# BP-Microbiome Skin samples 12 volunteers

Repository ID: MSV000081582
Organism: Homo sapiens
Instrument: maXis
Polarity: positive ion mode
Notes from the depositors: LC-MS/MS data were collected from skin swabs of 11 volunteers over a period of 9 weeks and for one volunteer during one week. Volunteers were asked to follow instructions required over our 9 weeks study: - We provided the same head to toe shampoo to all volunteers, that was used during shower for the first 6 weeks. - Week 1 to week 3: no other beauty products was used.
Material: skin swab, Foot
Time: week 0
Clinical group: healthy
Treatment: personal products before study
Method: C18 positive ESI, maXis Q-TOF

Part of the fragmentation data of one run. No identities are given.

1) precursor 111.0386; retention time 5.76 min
99.0127:999
88.0224:504
87.0020:368
96.0094:343
100.0122:318
80.0154:308
79.0138:298
88.0328:282
77.9958:207
99.0760:121

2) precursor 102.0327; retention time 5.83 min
79.0191:999
88.0244:954
97.0293:848

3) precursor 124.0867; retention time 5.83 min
124.0847:999
112.1527:468
107.0562:383
97.0993:354
96.9896:340
116.0234:326
91.0269:227
88.9507:142

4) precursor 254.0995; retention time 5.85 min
172.0955:999
78.0185:449
137.0916:408
224.1532:360
167.1406:325
87.0489:319
98.9751:290
212.0125:266
127.1178:248
235.1298:248
254.1001:248
194.0750:242
195.0011:225
213.9127:201
219.9940:95
156.8493:35
242.9918:35

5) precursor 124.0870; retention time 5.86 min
124.0892:999
88.0213:475
96.0658:295
94.0367:265
87.9896:245
89.0182:235
97.0640:215
100.0320:70

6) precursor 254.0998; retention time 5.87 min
254.0988:999
180.1123:363
239.1523:363
233.0101:358
83.0868:313
172.0966:308
195.1734:308
173.1011:288
194.9124:282
87.0434:272
232.9373:267
235.1086:262
208.0600:247
181.1570:237
179.0840:232
213.9186:232
236.9318:232
237.1368:227
251.0525:212
219.2079:202
186.1162:187
163.1073:182
236.8706:182
195.2178:177
179.1053:166
119.9619:156

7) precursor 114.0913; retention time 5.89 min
114.0921:999
89.9887:186

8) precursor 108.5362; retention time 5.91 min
98.0116:999
86.0264:956
90.9512:941
87.0023:912
97.0250:884
101.0127:753
96.0659:188
77.9712:87

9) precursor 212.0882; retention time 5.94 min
130.0846:999
212.0881:798
97.0994:512
175.1476:495
143.0009:470
153.0586:453
183.0860:437
195.1208:428
194.1667:344
165.1576:311
167.1280:134
193.0437:126

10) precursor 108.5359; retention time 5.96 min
98.5127:999
88.2940:532
86.5080:500
97.5130:403
90.5271:58
96.7413:38

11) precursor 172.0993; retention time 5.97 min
130.9668:999
87.0462:502
155.0795:340
131.9276:325
114.0683:305
172.0987:295
135.9629:256
148.9790:251
154.9087:251
114.9448:246
166.0171:241
137.0988:231
117.0666:221
107.9468:197
147.9713:187
149.9390:162
154.9928:133
149.0591:39

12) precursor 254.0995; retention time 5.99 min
172.0954:999
237.2245:529
254.0993:475
87.0487:362
227.1545:362
171.1402:358
239.1488:328
179.1745:318
217.0908:313
235.9568:289
95.0825:279
195.2123:274
232.0311:274
223.0625:264
219.2077:260
252.1405:230
189.0404:225
236.1100:225
83.0814:220
97.0991:220
120.0861:215
177.0151:215
251.1093:206
186.1136:201
194.0835:201
139.1101:196
133.0992:186
181.1544:176
131.9275:171
115.1067:166
94.0715:157
137.9449:132
161.0674:127
121.0990:108
237.8109:93
123.0714:44

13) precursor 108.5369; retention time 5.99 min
95.0147:999
88.0214:968
98.0104:874
90.9455:765

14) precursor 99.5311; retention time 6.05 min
97.0274:999
88.0211:923
79.0181:628
88.0009:568

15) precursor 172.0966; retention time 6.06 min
148.9780:999
172.0939:644
87.0431:388
112.9521:388
83.0841:381
130.9659:361
154.9655:289

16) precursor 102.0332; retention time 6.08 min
79.0172:999
88.0222:866
100.0301:346
84.9600:320
97.0289:213

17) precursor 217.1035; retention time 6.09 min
217.1029:999
87.0431:792
172.0881:678
137.0614:643
127.1089:597
147.0537:586
158.0842:586
101.0586:494
194.9819:459
90.9777:402

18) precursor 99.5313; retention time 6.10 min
88.0240:999
79.0173:725
97.0249:693
84.9453:548
98.0084:226

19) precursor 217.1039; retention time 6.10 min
217.1025:999
198.0947:534
119.0622:388
174.9344:388
187.0639:370
128.9510:336
154.9580:310
145.0573:77

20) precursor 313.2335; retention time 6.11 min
313.2323:999
107.0892:810
298.0833:799
173.0987:777
190.8678:721
157.1034:710
162.1009:655
205.0885:655
209.1194:633
261.9595:621
266.2789:566
223.9034:555
84.9087:544
177.9817:511
251.2352:500
289.0305:500
209.0188:411
266.9671:411
214.9112:400
265.1318:389
311.2155:377
275.2248:366
278.9574:366
278.2938:355
123.0405:278
223.9748:266
296.2979:244
297.8980:155

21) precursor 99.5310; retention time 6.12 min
79.0191:999
88.0237:937
97.0280:663
97.0093:619
87.0023:283
77.0018:265

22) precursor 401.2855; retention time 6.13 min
401.2862:999
356.1565:272
286.9929:268
255.1132:264
171.1376:257
169.0479:242
133.0670:239
203.1006:231
271.1114:206
196.1272:202
384.2682:202
94.0734:198
303.9570:195
261.0981:191
295.1937:191
394.3444:180
289.1286:176
309.1709:176
399.2705:173
399.2069:169
219.2077:165
296.2911:165
385.2743:165
274.7831:158
365.2628:158
381.1299:154
297.2945:143
330.8639:143
172.0959:132
339.2510:129
263.1740:118
391.1612:118
399.3062:114
303.0738:92
283.2636:88
353.1728:77

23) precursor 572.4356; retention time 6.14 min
572.4353:999
294.2143:454
233.1224:431
141.1658:420
342.8672:386
353.2251:375
539.4934:369
327.1392:358
318.1767:340
375.2153:340
566.9799:335
222.1460:329
274.2495:324
369.1025:324
147.8938:301
557.4023:301
209.1453:295
548.7908:295
171.0986:290
520.1164:290
546.2046:290
109.1023:284
313.2762:284
531.2922:284
283.0997:267
133.0877:255
407.2022:255
155.0050:250
273.2431:250
320.9129:238
393.2556:238
172.1064:233
209.0964:233
262.1591:233
538.1783:233
365.1412:227

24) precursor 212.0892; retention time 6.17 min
115.0811:999
149.9437:955
154.9704:940
201.1111:940
131.9321:852
155.0817:837
169.9900:793
130.0845:764
165.1600:764
195.1428:764
193.1596:749
158.0267:719
198.1143:705
85.1048:690
151.9464:646
195.1678:514

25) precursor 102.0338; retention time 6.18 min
88.0228:999
79.0182:566
97.0308:404

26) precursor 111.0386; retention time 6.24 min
99.0142:999
88.0251:480
91.0251:455
111.0356:436
87.0042:430
96.0133:379
97.0270:373
100.0360:303
74.9365:285

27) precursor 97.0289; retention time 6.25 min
97.5131:999
97.0054:446
97.0739:361
96.0425:292

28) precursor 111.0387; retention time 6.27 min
111.0398:999
79.0191:943
99.0167:774
88.0252:549
95.0787:464

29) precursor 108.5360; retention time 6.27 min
98.5126:999
97.5131:708

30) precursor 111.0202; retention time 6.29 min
87.0061:999
88.0028:961
91.1010:924
88.0223:861
109.0421:475
79.0174:337
109.0110:150

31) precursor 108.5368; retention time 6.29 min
98.5119:999
98.0117:631
89.5085:477
95.5114:406
97.5210:351
88.0196:346
100.5118:330
98.4439:159
103.9690:104

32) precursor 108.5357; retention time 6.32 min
77.9993:999
87.0024:830
86.0040:788
98.8862:267
99.0424:141

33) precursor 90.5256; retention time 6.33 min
88.0218:999
79.0182:476
90.5270:365
86.9060:116

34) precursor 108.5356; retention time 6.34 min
98.0128:999
90.9455:681
87.0024:375

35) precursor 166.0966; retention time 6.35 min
166.0977:999
125.0866:406
143.9987:381

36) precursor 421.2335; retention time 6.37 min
223.1012:999
271.1312:907
341.8155:845
404.9472:830
365.1339:769
419.0937:769
382.1826:753
389.2726:753
111.0838:722
174.1388:677
405.2032:677
411.1190:677
383.1743:661
383.9062:646
270.1893:630
381.1690:630
396.1706:630
376.2906:569
289.1694:523
261.1078:507
363.2068:507
285.1875:477
321.1517:461
375.2348:384
157.9618:353
359.1870:277

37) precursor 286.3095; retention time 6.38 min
286.3110:999
135.1228:117
229.2132:105
97.0994:102
253.1770:97
87.0432:85
198.0781:79
127.1067:71
224.1744:69
269.3012:62
235.2307:59
268.3170:51
268.2942:39

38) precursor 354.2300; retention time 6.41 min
211.2047:999
229.2138:489
167.1459:239
185.1116:225
227.1366:211
292.0158:208
212.2126:204
95.0147:197
165.0860:190
301.1011:183
338.2195:183
289.0443:176
313.1791:176
247.2262:172
321.2621:169
103.0811:165
144.0287:162
331.2908:162
83.0850:158
293.0665:158
209.1914:155
95.0826:137
131.0887:127
204.1077:123
335.2829:123
193.1901:102

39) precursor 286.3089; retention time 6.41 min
286.3094:999
253.2158:270
76.0402:207
220.1182:193
83.0850:190
181.1919:182
191.1750:174
111.1153:166
115.0747:163
127.1471:155
228.1113:149
239.1310:130
268.3031:113
267.9719:110
241.1333:105
271.2293:88
177.1606:86

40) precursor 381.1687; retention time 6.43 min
381.1666:999
343.2170:168
226.1011:133
363.2975:115
229.2025:113
365.2211:106
105.0664:104
346.3028:102
319.1278:88
290.0929:64
378.4144:57
322.8853:42
